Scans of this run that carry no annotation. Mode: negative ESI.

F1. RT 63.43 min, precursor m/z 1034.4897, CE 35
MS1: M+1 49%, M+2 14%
308.1153/87
309.1347/51
310.0935/21
376.1369/9
471.4957/3
563.2987/4
586.8972/4
640.4043/5
700.4636/8
706.5652/3
725.4038/5
726.4503/10
814.1523/4
845.5017/5
870.6168/3
871.4788/3
906.7141/6
907.4027/23
956.5770/22
973.1426/8
974.4818/75
982.3414/21
994.3969/13
998.7346/4
1000.4232/27
1016.3276/4
1018.1920/100
1019.6177/8
1022.0249/5

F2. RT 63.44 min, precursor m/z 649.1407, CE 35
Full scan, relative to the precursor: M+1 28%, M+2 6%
319.3196/6
432.2175/4
562.6542/12
587.9859/10
589.4357/11
599.2310/7
603.2452/4
604.5141/6
606.1384/100
613.8929/3
617.4347/14
632.4454/6

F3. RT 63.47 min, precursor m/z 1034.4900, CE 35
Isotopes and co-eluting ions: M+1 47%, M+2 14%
290.1050/4
306.0746/24
308.2046/87
376.1974/6
699.2747/6
725.5553/4
761.2535/6
869.4094/3
904.4333/3
905.4403/14
954.3723/12
971.6190/18
972.5348/57
980.3762/7
997.9135/17
998.5863/19
1015.5758/26
1016.4581/100

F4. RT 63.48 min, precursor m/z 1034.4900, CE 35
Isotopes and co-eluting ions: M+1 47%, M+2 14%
292.3516/5
308.1503/100
309.1281/28
310.0606/6
546.3679/3
586.9716/6
641.0130/10
700.6436/3
727.2798/10
762.6400/5
870.7811/9
907.3739/9
912.7712/4
942.1682/3
953.9003/8
955.3583/8
956.3975/28
972.9341/6
974.2534/47
982.4033/17
990.5706/5
994.4185/6
999.2662/16
1000.3232/39
1017.6365/53
1018.3967/51
1019.0134/3

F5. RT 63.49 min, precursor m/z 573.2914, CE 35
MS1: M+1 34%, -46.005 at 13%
252.9882/3
291.3161/78
527.1603/100
529.1021/11

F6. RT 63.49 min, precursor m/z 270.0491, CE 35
149.0656/35
150.0477/5
151.0290/18
159.0676/5
181.2144/10
182.1517/3
183.1128/14
184.1306/4
197.0294/6
201.0162/24
202.1732/4
224.0263/5
225.1130/100
226.0977/43
227.0136/21
228.0384/8
241.0441/7
251.1823/4

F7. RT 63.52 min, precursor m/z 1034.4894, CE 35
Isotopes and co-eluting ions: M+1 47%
306.0864/31
307.0444/11
308.1921/100
350.0817/4
376.1311/4
699.3172/7
725.4299/7
761.1061/5
843.1832/6
869.4772/4
887.7443/3
905.4943/20
954.3110/10
971.5247/11
972.4592/75
980.4000/9
997.0934/7
998.2637/38
1015.5396/34
1016.4767/92

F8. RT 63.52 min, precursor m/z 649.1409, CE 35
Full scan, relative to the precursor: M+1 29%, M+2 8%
605.1559/100
630.3979/5

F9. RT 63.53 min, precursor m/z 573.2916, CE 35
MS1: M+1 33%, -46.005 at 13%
253.2863/4
291.2858/70
527.2131/100
529.0117/4
555.2972/4

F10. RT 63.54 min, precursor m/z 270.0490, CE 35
149.0509/28
149.9771/8
151.0202/18
158.9593/4
180.1830/3
181.1364/8
181.9656/4
183.0340/17
197.1182/5
201.0535/23
202.1547/8
224.0011/5
225.0703/100
226.0348/36
227.1220/15
228.0137/8
251.1905/6

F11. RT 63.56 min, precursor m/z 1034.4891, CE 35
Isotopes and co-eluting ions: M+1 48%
290.0101/4
306.3240/7
308.0350/100
309.1572/6
376.0602/6
699.5147/3
761.3419/5
843.5703/3
905.4203/19
906.4346/4
954.5084/10
955.2444/4
972.3690/46
973.3931/15
998.2866/23
999.3213/12
1016.3525/67
1017.4053/57

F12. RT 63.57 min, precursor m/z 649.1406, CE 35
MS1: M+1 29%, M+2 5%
605.2526/100

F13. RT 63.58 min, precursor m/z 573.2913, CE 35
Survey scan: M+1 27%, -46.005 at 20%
526.6904/17
527.3260/100
529.1243/6
555.3029/6

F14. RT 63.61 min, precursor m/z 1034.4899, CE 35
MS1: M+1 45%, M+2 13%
290.0792/3
306.1286/4
307.9970/100
309.1473/25
376.2234/5
639.7255/3
699.2273/4
700.4412/5
726.0728/3
743.5352/3
815.3640/3
843.1351/3
869.3646/4
905.4039/11
906.3347/5
954.2339/5
955.3711/6
971.6403/3
972.2977/27
973.3716/48
980.5286/8
981.5498/5
998.3679/33
999.3265/25
999.9420/3
1016.2773/63
1017.4116/54

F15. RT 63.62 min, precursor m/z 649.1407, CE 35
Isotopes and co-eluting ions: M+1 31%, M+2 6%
605.1666/100

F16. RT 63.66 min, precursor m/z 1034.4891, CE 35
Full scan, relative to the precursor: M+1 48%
308.1059/100
309.1128/11
376.1663/4
547.3660/3
587.1400/3
699.3107/3
700.3717/6
725.0914/7
726.2576/5
761.0468/3
905.4596/10
906.4518/18
954.1536/7
955.5349/10
959.4836/3
972.3870/31
973.4781/28
980.5847/5
981.3098/6
998.3015/33
999.4845/15
1016.4183/65
1017.4680/46

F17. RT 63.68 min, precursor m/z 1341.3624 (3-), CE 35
440.4860/6
537.4637/13
1004.5044/10
1029.6495/12
1226.2556/24
1239.0356/7
1250.8584/4
1262.4015/5
1276.7498/6
1279.8021/13
1291.9320/23
1296.7146/10
1301.2263/15
1304.4210/18
1306.4758/32
1310.6683/15
1314.4871/10
1315.3372/12
1316.3389/100
1318.3357/11
1320.3027/35
1320.9326/11
1322.4929/6
1326.5212/31
1556.9681/5
1694.5017/26
1733.8474/14
1855.9852/7
1950.8265/6

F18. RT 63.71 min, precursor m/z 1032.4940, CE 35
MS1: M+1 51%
306.0162/100
639.1360/9
698.2530/4
723.4355/4
841.4841/6
842.3025/3
867.4722/3
903.6541/21
939.1179/4
952.3318/12
957.3828/7
970.5055/73
978.6398/3
987.8860/10
996.3959/30
1014.2799/67
1014.8907/10

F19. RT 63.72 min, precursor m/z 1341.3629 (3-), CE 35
743.7298/3
772.6945/7
942.9841/5
1014.7769/19
1291.3796/5
1295.1487/5
1301.0482/6
1306.9956/5
1313.8496/7
1315.9083/100
1316.5854/4
1320.0669/59
1320.8943/16
1322.0494/4
1647.2081/12
1648.0297/4
1702.9568/4
1709.4941/17

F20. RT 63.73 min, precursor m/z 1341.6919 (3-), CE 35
440.4112/9
443.2782/14
597.3309/17
647.4846/4
871.9532/6
956.3584/5
1003.7830/7
1059.2821/9
1169.1350/5
1225.5985/5
1255.1746/9
1279.4449/16
1296.2188/10
1303.5088/27
1308.9827/6
1311.8510/17
1316.2655/100
1318.5737/11
1319.3477/29
1320.4794/67
1325.1570/14
1326.3235/76
1539.7302/21
1640.4254/10
1703.1995/38
1751.0529/12

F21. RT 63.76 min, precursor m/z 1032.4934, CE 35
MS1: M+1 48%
288.3254/5
306.1965/100
578.1166/4
697.4077/5
702.1097/5
841.4622/5
902.9967/5
903.5984/14
936.0961/3
952.4847/6
970.4368/65
978.4539/16
988.2089/10
996.5776/23
1014.3699/92
1014.9840/3

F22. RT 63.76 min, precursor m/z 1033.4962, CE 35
288.3432/5
306.0409/41
307.1550/11
432.1804/7
458.3966/3
552.9683/6
669.3795/4
697.7262/7
712.5300/4
822.9479/6
869.0862/12
903.2845/7
904.2373/21
934.6897/10
946.6139/14
953.4979/24
970.1128/15
971.3748/34
979.3806/7
988.7297/4
997.4000/11
1014.3506/4
1015.2937/100
1016.0164/4

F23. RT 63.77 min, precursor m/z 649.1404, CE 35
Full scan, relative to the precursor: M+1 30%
324.0185/4
487.3981/4
563.3423/4
604.4124/4
605.5901/15
606.2823/100
631.2996/5
632.3443/6

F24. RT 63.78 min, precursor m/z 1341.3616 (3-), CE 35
979.4719/5
1148.9486/3
1191.9801/4
1291.2888/10
1292.0090/3
1295.5454/39
1297.2463/11
1306.1479/36
1310.0481/7
1314.0831/4
1316.2360/100
1320.3374/70
1321.2708/3
1322.4819/4
1360.4702/4
1598.6326/9
1694.0964/4
1730.2203/6
1751.4938/4
1757.5394/7

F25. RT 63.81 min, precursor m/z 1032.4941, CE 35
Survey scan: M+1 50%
306.1494/100
374.2825/7
484.6675/4
545.4194/4
604.9032/4
638.4980/8
697.5202/9
723.1471/5
738.0113/7
741.6110/5
766.3568/4
785.6438/3
820.8773/4
841.7153/4
894.3683/5
898.3523/5
903.3484/20
952.3517/13
970.4069/48
978.4607/9
981.8848/8
988.3865/15
994.3671/5
996.3142/28
1004.9502/4
1014.3267/88

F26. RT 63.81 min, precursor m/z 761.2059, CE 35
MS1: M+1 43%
289.2116/3
409.1920/13
425.2574/4
427.1602/53
451.0474/8
453.2329/6
469.2961/14
471.2220/7
495.2830/4
509.2728/13
571.1781/59
573.2221/73
585.4792/3
615.1913/100
617.1496/39
655.2799/22
659.1061/4
699.2126/7
716.6321/6
717.2885/21
743.3247/4

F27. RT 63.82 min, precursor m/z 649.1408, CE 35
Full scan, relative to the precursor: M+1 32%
381.0675/5
595.4947/4
602.1006/4
604.0177/9
605.2918/3
606.2388/100
628.3763/8

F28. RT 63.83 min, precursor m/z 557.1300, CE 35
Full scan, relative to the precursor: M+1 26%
349.0590/4
471.1533/5
513.2393/100
539.2198/5

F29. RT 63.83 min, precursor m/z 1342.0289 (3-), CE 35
398.5996/13
589.5213/13
605.6710/6
920.4224/38
957.8708/16
992.2552/9
1225.1719/16
1277.5261/17
1297.4958/15
1302.0621/26
1308.0455/51
1311.9299/100
1314.3801/45
1316.8513/81
1319.0560/30
1321.1693/83
1703.7600/17

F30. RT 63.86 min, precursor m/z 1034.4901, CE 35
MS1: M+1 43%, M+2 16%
289.9207/15
306.0982/7
308.1853/92
376.2092/12
703.9145/4
725.5018/14
743.1051/4
751.4913/4
761.2393/8
869.2637/4
905.5612/8
954.4229/5
959.0780/10
972.3605/59
980.1193/6
987.9733/8
997.9015/7
998.5906/21
1015.4526/7
1016.2321/100
1016.9839/4

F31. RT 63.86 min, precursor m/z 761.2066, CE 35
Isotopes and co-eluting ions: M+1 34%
409.2565/13
427.1920/65
451.1887/10
453.3168/10
469.2947/18
471.1078/5
509.3499/10
571.0749/67
573.2637/68
615.2160/100
617.0140/42
655.2048/31
659.1058/5
699.1559/4
717.0254/22
744.6522/3

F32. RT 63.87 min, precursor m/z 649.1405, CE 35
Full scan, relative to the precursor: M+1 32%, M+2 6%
551.6325/6
557.7573/3
603.9998/11
606.1457/100
627.3547/4
631.2399/4
632.4073/7

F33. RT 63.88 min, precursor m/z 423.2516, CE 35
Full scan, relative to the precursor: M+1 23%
255.2055/100

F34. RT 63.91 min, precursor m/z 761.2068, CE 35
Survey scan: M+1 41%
409.2699/15
427.2286/61
451.2482/10
453.3101/7
469.2325/18
470.9787/4
491.3552/4
495.3058/3
509.2282/21
571.1025/69
573.2811/77
615.1688/100
617.1492/38
655.3378/31
659.0821/8
699.0963/4
715.0506/4
717.2560/24

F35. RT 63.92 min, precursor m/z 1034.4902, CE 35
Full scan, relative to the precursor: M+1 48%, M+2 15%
306.2526/15
308.0474/100
376.2577/3
473.4007/5
605.3347/8
639.1447/5
699.6232/3
704.8331/6
723.9563/3
743.4404/4
777.8967/6
873.5171/13
887.4893/4
905.2928/19
954.6720/13
959.3550/4
972.5083/59
980.6140/15
990.0571/4
990.7522/5
998.2966/19
1002.8079/6
1016.3459/67

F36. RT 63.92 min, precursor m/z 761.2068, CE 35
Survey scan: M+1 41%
269.0891/3
350.0742/4
409.1693/6
410.3584/14
427.1373/28
428.1182/43
451.2389/4
452.3329/9
469.2034/6
470.2214/14
509.1968/10
510.3135/16
571.1646/48
572.2255/73
573.2247/26
574.3082/96
585.6312/5
597.7432/5
615.2045/42
616.1677/100
617.4784/9
618.1969/39
655.9810/28
659.8166/6
699.6563/11
700.4188/3
717.0073/4
718.0489/62
738.8156/3

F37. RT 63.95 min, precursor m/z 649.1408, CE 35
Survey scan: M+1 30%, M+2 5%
605.2368/100

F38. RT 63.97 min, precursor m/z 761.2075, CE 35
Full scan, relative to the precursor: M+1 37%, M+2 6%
409.1869/8
410.3682/5
427.2323/35
428.2178/29
451.2300/4
452.1387/7
453.2368/4
454.3238/5
469.2700/17
470.2222/12
509.2308/11
510.2529/13
571.0033/37
572.1700/66
573.1205/21
574.2391/63
615.1647/36
616.1293/100
617.1496/18
618.1768/28
655.2061/10
656.1677/26
660.2385/8
699.9985/7
717.0051/17
718.1432/31
720.4703/4

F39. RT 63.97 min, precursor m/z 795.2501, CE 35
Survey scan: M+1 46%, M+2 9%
539.5059/4
545.3635/3
730.9950/12
748.6689/4
750.6714/24
751.4069/100
753.1535/3
762.2547/4
773.0605/4
777.2754/4

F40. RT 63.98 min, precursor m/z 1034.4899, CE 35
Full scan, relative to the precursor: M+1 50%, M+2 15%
290.0427/13
306.1739/3
306.9624/5
308.0728/54
376.1797/13
558.8547/4
668.3159/5
675.9681/7
703.8444/7
725.4022/6
759.1497/3
761.5031/5
792.4557/10
793.2472/11
905.4601/19
940.9207/14
946.1726/9
954.4644/15
972.3872/47
980.1356/10
990.3862/4
995.7441/8
998.6027/22
1016.3347/100

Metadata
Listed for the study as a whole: Petroselinum crispum, blank sample
Mass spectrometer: LTQ-FT (Thermo Fisher Scientific)
Sample: tissue: shoot; cultivar: Paramount; organism: Petroselinum crispum; treatment: greenhouse grown, 34S labeled
Study: LC-MS analysis of parsley
